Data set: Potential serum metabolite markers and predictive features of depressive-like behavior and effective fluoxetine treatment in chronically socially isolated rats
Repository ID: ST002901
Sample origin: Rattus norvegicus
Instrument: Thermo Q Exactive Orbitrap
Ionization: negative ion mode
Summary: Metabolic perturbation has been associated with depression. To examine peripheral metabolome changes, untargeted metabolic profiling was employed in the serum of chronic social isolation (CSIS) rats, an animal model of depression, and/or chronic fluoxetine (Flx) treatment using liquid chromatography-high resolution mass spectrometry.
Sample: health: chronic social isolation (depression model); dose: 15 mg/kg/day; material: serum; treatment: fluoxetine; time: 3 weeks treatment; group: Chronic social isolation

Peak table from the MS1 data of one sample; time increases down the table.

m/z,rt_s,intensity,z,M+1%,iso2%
260.0020,303,7.0e4,-,-,-
263.0580,303,5.2e4,-,-,-
176.0184,303,5.1e4,-,-,-
373.0386,303,5.0e4,-,-,-
255.0719,303,4.7e4,-,-,-
189.9978,303,4.7e4,-,-,-
105.0167,303,3.9e4,-,-,-
259.0181,303,3.7e4,-,-,-
372.0545,303,2.7e4,-,-,-
114.0210,303,2.5e4,-,-,-
303.0331,303,2.2e4,-,-,-
258.9816,303,1.9e4,-,-,-
171.9873,303,1.9e4,-,-,-
277.0736,303,1.8e4,-,-,-
531.8544,303,1.7e4,-,-,-
217.0333,303,1.7e4,-,-,-
252.9785,303,1.6e4,-,-,-
91.0043,306,3.8e5,-,-,-
115.0050,306,3.1e5,1,5,-
195.0516,306,2.3e5,1,10,-
71.0139,306,1.6e5,-,-,-
239.0774,306,9.1e4,-,-,-
131.0361,306,8.1e4,-,-,-
323.0706,306,6.5e4,-,-,-
63.7466,306,6.2e4,-,-,-
146.9671,306,5.3e4,-,-,-
248.0775,306,4.9e4,-,-,-
188.0029,306,4.5e4,-,-,-
212.0417,306,4.3e4,-,-,-
156.0314,306,2.4e4,-,-,-
118.0172,306,1.6e4,-,-,-
262.0615,306,1.5e4,-,-,-
237.0621,306,1.4e4,-,-,-
112.9890,306,9.1e3,-,-,-
185.0229,309,2.4e5,1,5,34
421.1101,309,8.5e4,1,21,-
146.0292,309,5.8e4,-,-,-
105.0241,309,4.2e4,-,-,-
421.1474,309,4.2e4,-,-,-
89.0160,309,4.1e4,-,-,-
175.0171,309,3.0e4,-,-,-
167.0358,309,1.8e4,-,-,-
359.0905,309,1.7e4,-,-,-
297.0616,309,1.7e4,-,-,-
155.0473,309,1.6e4,-,-,-
293.0989,309,1.6e4,-,-,-
857.5190,309,1.5e4,1,75,-
175.0620,309,1.3e4,-,-,-
100.0050,309,1.0e4,-,-,-
308.0734,313,5.3e5,1,10,-
351.1044,313,2.4e5,1,13,-
335.1095,313,1.8e5,1,18,-
458.0874,313,1.4e5,1,19,-
163.0622,313,1.2e5,1,10,-
265.0827,313,1.0e5,-,-,-
250.0682,313,9.9e4,-,-,-
305.0334,313,8.4e4,1,15,-
145.0630,313,7.8e4,-,-,-
433.1573,313,7.7e4,-,-,-
205.0723,313,6.6e4,-,-,-
365.1201,313,4.4e4,-,-,-
272.0501,313,3.9e4,-,-,-
378.1592,313,3.6e4,-,-,-
143.0836,313,2.9e4,-,-,-
197.0073,313,2.7e4,-,-,-
87.0065,313,2.2e4,-,-,-
96.9610,313,1.8e4,-,-,-
164.8919,313,1.8e4,-,-,-
147.0339,313,1.5e4,-,-,-
570.3103,313,1.5e4,-,-,-
369.0611,313,1.5e4,-,-,-
353.2003,313,1.4e4,-,-,-
112.0416,313,1.4e4,-,-,-
188.0702,313,1.4e4,-,-,-
232.0830,313,1.3e4,-,-,-
187.0084,313,1.3e4,-,-,-
104.9916,313,1.2e4,-,-,-
149.0351,313,1.2e4,-,-,-
385.0866,313,1.2e4,-,-,-
114.0291,313,9.4e3,-,-,-
119.0258,313,9.3e3,-,-,-
157.0282,316,5.5e5,-,-,-
117.0207,316,4.6e5,-,-,-
167.0570,316,3.9e5,1,4,6
185.0132,316,2.7e5,-,-,-
235.0633,316,2.4e5,-,-,-
92.0351,316,2.3e5,-,-,-
219.0684,316,1.7e5,-,-,-
157.0153,316,1.6e5,1,7,-
159.0253,316,1.5e5,-,-,-
411.1075,316,1.4e5,-,-,-
132.0314,316,1.2e5,-,-,-
211.0829,316,8.5e4,-,-,-
125.0732,316,7.1e4,-,-,-
234.0669,316,6.5e4,-,-,-
438.1265,316,5.2e4,-,-,-
458.1237,316,5.1e4,-,-,-
204.0516,316,4.9e4,-,-,-
127.0525,316,4.7e4,-,-,-
175.0178,316,4.7e4,-,-,-
